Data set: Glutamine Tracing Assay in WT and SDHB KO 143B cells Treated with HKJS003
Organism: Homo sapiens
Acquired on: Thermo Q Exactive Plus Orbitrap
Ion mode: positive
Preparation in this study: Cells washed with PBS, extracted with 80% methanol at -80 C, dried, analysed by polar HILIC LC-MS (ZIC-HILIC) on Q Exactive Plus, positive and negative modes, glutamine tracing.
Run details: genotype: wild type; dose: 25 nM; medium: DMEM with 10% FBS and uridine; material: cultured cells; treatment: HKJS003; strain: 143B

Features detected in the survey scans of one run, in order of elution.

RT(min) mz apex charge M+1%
1.97 429.373 4.9e4 - -
1.99 190.050 2.9e5 - -
1.99 830.570 2.5e5 1 51
1.99 716.523 2.2e5 1 51
1.99 854.570 2.0e5 1 46
1.99 856.584 2.0e5 1 56
1.99 81.506 1.7e5 - -
1.99 84.396 1.6e5 - -
1.99 794.568 1.5e5 1 54
1.99 860.617 1.3e5 1 51
1.99 244.191 1.1e5 - -
1.99 554.177 1.1e5 - -
1.99 798.598 1.1e5 - -
1.99 790.537 1.1e5 - -
1.99 113.133 1.1e5 - -
1.99 167.034 1.1e5 - -
1.99 628.195 1.1e5 1 39
1.99 862.631 1.1e5 - -
1.99 371.102 8.5e4 - -
1.99 71.086 8.5e4 - -
1.99 121.029 8.0e4 - -
1.99 776.233 6.2e4 - -
1.99 818.569 6.1e4 - -
1.99 89.618 5.8e4 - -
1.99 728.558 5.8e4 - -
1.99 182.191 5.1e4 - -
1.99 208.170 4.8e4 - -
2.02 87.511 3.1e5 - -
2.02 742.575 3.0e5 - -
2.02 818.606 2.5e5 1 41
2.02 822.636 2.2e5 1 50
2.02 804.554 2.2e5 1 62
2.02 226.180 1.9e5 - -
2.02 431.385 1.8e5 1 28
2.02 82.956 1.7e5 - -
2.02 858.599 1.4e5 - -
2.02 338.342 1.3e5 - -
2.02 778.538 1.2e5 - -
2.02 796.583 1.2e5 1 55
2.02 297.084 1.1e5 - -
2.02 89.842 1.1e5 - -
2.02 690.507 8.3e4 - -
2.02 87.623 7.5e4 - -
2.02 223.064 7.1e4 - -
2.02 89.954 6.5e4 - -
2.02 90.066 6.2e4 - -
2.04 800.616 2.3e5 1 68
2.04 720.552 2.1e5 1 45
2.04 79.841 1.6e5 - -
2.04 87.176 1.6e5 - -
2.04 209.154 1.1e5 - -
2.04 86.952 9.0e4 - -
2.04 82.732 8.2e4 - -
2.04 291.253 5.5e4 - -
2.04 82.952 5.2e4 - -
2.06 820.621 3.1e5 1 59
2.06 754.538 2.6e5 1 52
2.06 690.543 2.6e5 1 42
2.06 81.506 2.4e5 - -
2.06 710.551 2.2e5 1 38
2.06 84.508 1.8e5 - -
2.06 87.398 1.6e5 - -
2.06 770.568 1.5e5 1 52
2.06 81.393 1.5e5 - -
2.06 84.284 1.1e5 - -
2.06 113.060 1.0e5 - -
2.06 712.559 9.2e4 - -
2.06 728.522 8.8e4 1 58
2.06 81.617 8.7e4 - -
2.06 664.528 8.7e4 - -
2.06 304.176 8.4e4 - -
2.06 408.369 8.1e4 - -
2.06 610.185 7.5e4 - -
2.06 78.280 6.9e4 - -
2.06 85.399 6.5e4 - -
2.06 702.508 6.5e4 - -
2.06 79.953 6.5e4 - -
2.06 800.578 5.6e4 - -
2.06 85.846 5.6e4 - -
2.06 82.843 5.1e4 - -
2.06 782.603 5.0e4 - -
2.06 87.063 3.9e4 - -
2.09 354.091 3.1e5 1 22
2.09 449.349 2.4e5 1 34
2.09 743.578 1.6e5 - -
2.09 84.732 1.5e5 - -
2.09 171.138 1.4e5 - -
2.09 740.584 1.4e5 - -
2.09 776.581 1.4e5 - -
2.09 692.523 1.1e5 - -
2.09 432.238 9.8e4 - -
2.09 391.342 9.8e4 - -
2.09 83.067 9.4e4 - -
2.09 676.455 8.9e4 - -
2.09 78.504 7.3e4 - -
2.09 243.183 6.9e4 - -
2.09 799.604 6.8e4 - -
2.09 81.171 6.6e4 - -
2.09 404.207 6.0e4 - -
2.09 190.144 5.6e4 - -
2.11 159.065 1.4e5 - -
2.11 650.440 1.1e5 - -
2.11 387.180 9.7e4 - -
2.11 236.113 7.3e4 - -
2.11 749.582 7.1e4 - -
2.11 246.152 6.6e4 - -
2.14 82.956 2.0e5 - -
2.14 750.619 9.8e4 - -
2.14 331.227 8.7e4 - -
2.14 345.275 7.3e4 - -
2.14 606.450 6.3e4 - -
2.14 662.512 5.9e4 - -
2.14 87.624 5.5e4 - -
2.14 713.561 4.8e4 - -
2.14 211.169 4.1e4 - -
2.14 801.654 4.0e4 - -
2.14 89.060 3.7e4 - -
2.16 815.636 2.9e5 1 42
2.16 721.592 2.2e5 1 56
2.16 792.624 1.5e5 - -
2.16 78.175 1.3e5 - -
2.16 361.237 1.2e5 - -
2.16 140.011 1.2e5 - -
2.16 373.237 9.8e4 - -
2.16 125.000 9.3e4 - -
2.16 155.047 9.2e4 - -
2.16 524.299 8.8e4 - -
2.16 343.227 8.5e4 - -
2.16 811.667 7.8e4 1 58
2.16 729.591 7.0e4 - -
2.16 225.149 6.7e4 - -
2.16 78.286 5.1e4 - -
2.18 689.559 2.1e5 - -
2.18 192.138 1.5e5 - -
2.18 98.985 1.5e5 - -
2.18 172.170 8.8e4 - -
2.18 634.481 8.6e4 - -
2.18 494.361 8.5e4 - -
2.18 550.351 8.0e4 - -
2.18 636.497 7.6e4 - -
2.18 526.314 4.4e4 - -
2.18 731.607 4.3e4 - -
2.18 121.101 4.1e4 - -
2.21 269.165 2.0e5 - -
2.21 331.205 1.7e5 - -
2.21 251.164 9.4e4 - -
2.21 428.374 6.1e4 - -
2.21 232.191 4.1e4 - -
2.23 775.640 3.3e5 1 27
2.23 221.154 1.9e5 - -
2.23 426.358 1.5e5 - -
2.23 480.309 1.3e5 - -
2.23 550.387 1.2e5 - -
2.23 438.298 9.3e4 - -
2.23 189.069 8.3e4 - -
2.23 214.180 6.7e4 - -
2.23 97.065 4.1e4 - -
2.26 352.133 3.1e5 - -
2.26 434.339 2.4e5 1 36
2.26 400.342 2.2e5 1 34
2.26 813.684 2.2e5 1 54
2.26 480.345 2.1e5 1 30
2.26 482.325 1.6e5 - -
2.26 436.355 1.6e5 - -
2.26 307.111 1.4e5 - -
2.26 466.330 1.3e5 - -
2.26 373.062 1.3e5 - -
2.26 544.339 1.1e5 - -
2.26 369.352 1.1e5 - -
2.26 130.164 7.7e4 - -
2.26 288.290 6.6e4 - -
2.26 725.558 5.5e4 - -
2.26 233.154 5.4e4 - -
2.26 234.185 4.4e4 - -
2.26 336.311 4.0e4 - -
2.26 81.070 3.6e4 - -
2.28 508.377 2.7e5 1 33
2.28 510.357 9.7e4 - -
2.28 251.185 8.4e4 - -
2.28 508.342 6.5e4 - -
2.28 546.355 6.2e4 - -
2.28 200.165 5.8e4 - -
2.30 494.325 2.7e5 1 32
2.30 408.324 9.0e4 - -
2.30 500.353 7.9e4 - -
2.30 518.323 7.9e4 - -
2.30 191.130 5.1e4 - -
2.33 371.327 1.3e5 - -
2.33 230.248 1.1e5 - -
2.33 520.338 9.1e4 - -
2.33 372.310 7.5e4 - -
2.33 564.359 5.8e4 - -
2.33 536.373 5.2e4 - -
2.33 198.185 4.4e4 - -
2.33 787.665 3.9e4 - -
2.33 101.116 3.3e4 - -
2.35 120.081 1.9e5 - -
2.35 146.118 1.9e5 - -
2.35 274.274 9.7e4 - -
2.35 287.081 8.8e4 - -
2.35 476.307 8.6e4 - -
2.35 123.081 6.6e4 - -
2.35 576.466 4.9e4 - -
2.35 186.004 4.0e4 - -
2.38 226.180 3.2e5 - -
2.38 244.191 2.4e5 - -
2.38 468.309 1.7e5 - -
2.38 190.050 7.8e4 - -
2.38 178.131 3.7e4 - -
2.40 432.281 1.2e5 - -
2.40 240.232 7.5e4 - -
2.40 280.264 6.0e4 - -
2.40 236.060 4.5e4 - -
2.40 218.154 4.0e4 - -
2.40 118.091 3.8e4 - -
2.40 358.234 3.6e4 - -
2.43 388.254 1.9e5 - -
2.43 164.074 1.6e5 - -
2.43 298.274 1.3e5 - -
2.43 188.144 7.2e4 - -
2.43 286.274 6.7e4 - -
2.43 202.217 6.1e4 - -
2.43 183.149 4.2e4 - -
2.45 219.113 3.3e5 - -
2.45 344.228 2.5e5 - -
2.45 272.259 7.8e4 - -
2.45 190.032 7.0e4 - -
2.45 245.186 6.5e4 - -
2.45 246.243 6.4e4 - -
2.45 313.176 5.7e4 - -
2.45 316.285 5.2e4 - -
2.45 327.201 4.5e4 - -
2.45 395.356 3.6e4 - -
2.45 97.065 3.1e4 - -
2.47 202.086 2.7e5 - -
2.47 212.118 7.6e4 - -
2.47 185.202 5.1e4 - -
2.47 369.429 3.6e4 - -
2.47 222.149 2.8e4 - -
2.50 300.202 2.4e5 - -
2.50 196.097 2.3e5 - -
2.50 176.074 2.1e5 - -
2.50 283.175 1.8e5 - -
2.50 284.197 1.7e5 - -
2.50 302.306 1.5e5 1 27
2.50 256.176 1.0e5 - -
2.50 231.171 7.4e4 - -
2.50 130.154 7.1e4 - -
2.50 137.059 3.7e4 - -
2.50 228.123 3.4e4 - -
2.52 568.298 9.1e4 1 41
2.52 136.076 7.2e4 - -
2.52 186.113 7.2e4 - -
2.52 222.112 5.5e4 - -
2.52 292.108 4.9e4 - -
2.52 89.060 4.5e4 - -
2.52 133.086 3.9e4 - -
2.52 166.123 3.6e4 - -
2.52 123.092 3.1e4 - -
2.52 165.102 2.8e4 - -
2.55 352.075 4.2e4 - -
2.55 185.129 4.2e4 - -
2.55 100.040 3.5e4 - -
2.55 202.108 3.4e4 - -
2.55 133.080 3.0e4 - -
2.57 118.082 5.2e4 - -
2.57 184.133 3.1e4 - -
2.60 223.123 5.5e4 - -
2.60 141.051 3.7e4 - -
2.60 167.118 3.3e4 - -
2.60 167.082 3.0e4 - -
2.60 214.099 2.8e4 - -
2.60 205.086 2.6e4 - -
2.60 101.060 2.0e4 - -
2.62 105.045 9.5e4 - -
2.62 118.091 5.1e4 - -
2.62 166.065 3.6e4 - -
2.62 237.185 3.2e4 - -
2.62 163.075 3.1e4 - -
2.62 185.117 2.6e4 - -
2.62 180.067 2.3e4 - -
2.64 159.100 2.5e4 - -
2.67 115.095 4.9e4 - -
2.67 200.165 3.1e4 - -
2.69 188.129 2.8e4 - -
2.69 182.165 2.6e4 - -
2.72 246.076 2.4e5 - -
2.72 203.184 2.0e4 - -
2.74 267.145 1.5e5 - -
2.74 141.114 1.4e5 - -
2.74 162.058 8.0e4 - -
2.74 183.092 3.7e4 - -
2.74 134.072 3.5e4 - -
2.74 200.201 3.5e4 - -
2.74 88.079 2.6e4 - -
2.74 405.200 2.4e4 - -
2.74 304.300 2.4e4 - -
2.74 133.064 2.4e4 - -
2.74 133.100 2.2e4 - -
2.74 206.118 2.2e4 - -
2.77 105.045 9.3e4 - -
2.77 314.269 3.0e4 - -
2.77 168.113 2.8e4 - -
2.77 143.118 2.7e4 - -
2.77 198.186 2.5e4 - -
2.77 79.022 2.4e4 - -
2.79 167.154 1.6e5 - -
2.79 140.069 1.2e5 - -
2.79 178.115 5.3e4 - -
2.79 167.082 3.2e4 - -
2.79 170.129 2.8e4 - -
2.79 137.108 2.2e4 - -
2.79 78.956 2.2e4 - -
2.81 185.117 2.8e4 - -
2.81 429.279 2.6e4 - -
2.81 373.121 2.5e4 - -
2.81 127.123 2.3e4 - -
2.84 126.055 3.5e4 - -
2.84 385.179 2.8e4 - -
2.86 130.154 6.4e4 - -
2.86 168.123 5.0e4 - -
2.86 247.080 3.3e4 - -
2.86 133.086 3.2e4 - -
2.86 117.066 3.0e4 - -
2.86 324.217 3.0e4 - -
2.86 615.488 2.8e4 - -
2.86 126.078 2.6e4 - -
2.86 168.077 2.6e4 - -
2.86 406.264 2.1e4 - -
2.89 169.076 1.8e5 - -
2.89 152.017 2.9e4 - -
2.89 121.102 2.6e4 - -
2.89 417.377 2.2e4 - -
2.91 332.331 6.0e4 - -
2.91 152.082 4.4e4 - -
2.91 251.185 3.6e4 - -
2.91 140.126 3.5e4 - -
2.91 141.066 3.0e4 - -
2.91 198.113 2.7e4 - -
2.91 232.191 2.0e4 - -
2.94 560.471 7.5e4 1 53
2.94 118.083 3.6e4 - -
2.94 237.185 2.9e4 - -
2.94 107.086 2.4e4 - -
2.94 722.505 2.4e4 - -
2.96 339.265 3.6e4 - -
2.96 532.412 2.5e4 - -
2.96 101.060 2.2e4 - -
2.96 291.102 2.1e4 - -
2.96 398.174 2.1e4 - -
2.98 206.139 6.2e4 - -
2.98 182.118 3.2e4 - -
2.98 188.129 3.0e4 - -
2.98 172.147 2.4e4 - -
3.01 702.537 5.5e4 - -
3.01 91.095 3.5e4 - -
3.01 476.307 3.2e4 - -
3.01 680.481 2.4e4 - -
3.01 130.167 2.4e4 - -
3.01 150.027 2.3e4 - -
3.03 263.082 5.8e4 - -
3.03 590.427 3.8e4 - -
3.03 168.077 2.6e4 - -
3.03 193.002 2.3e4 - -
3.06 178.115 6.8e4 - -
3.06 161.071 6.1e4 - -
3.06 185.165 3.1e4 - -
3.06 183.113 2.7e4 - -
3.06 202.144 2.7e4 - -
3.06 306.300 2.6e4 - -
3.06 148.087 2.3e4 - -
3.06 406.263 2.3e4 - -
3.06 123.092 2.1e4 - -
3.08 546.401 2.7e4 - -
3.08 169.097 2.5e4 - -
3.08 184.133 2.4e4 - -
3.08 180.067 2.3e4 - -
3.11 533.443 4.0e4 - -
3.11 150.128 3.5e4 - -
3.11 199.133 2.9e4 - -
3.11 198.113 2.3e4 - -
3.13 171.186 7.9e4 - -
3.13 202.108 3.6e4 - -
3.13 363.311 3.1e4 - -
3.13 244.191 2.8e4 - -
3.13 163.076 2.8e4 - -
3.16 105.045 8.5e4 - -
3.16 227.201 2.5e4 - -
3.16 251.981 2.4e4 - -
3.18 523.601 3.4e4 - -
3.18 473.305 2.8e4 - -
3.20 351.330 3.4e4 - -
3.20 634.453 3.4e4 - -
3.20 326.378 2.7e4 - -
3.20 229.155 2.2e4 - -
3.23 91.055 1.8e5 - -
3.23 301.088 1.1e5 - -
3.23 304.300 9.8e4 - -
3.23 312.363 7.3e4 - -
3.23 284.331 6.5e4 - -
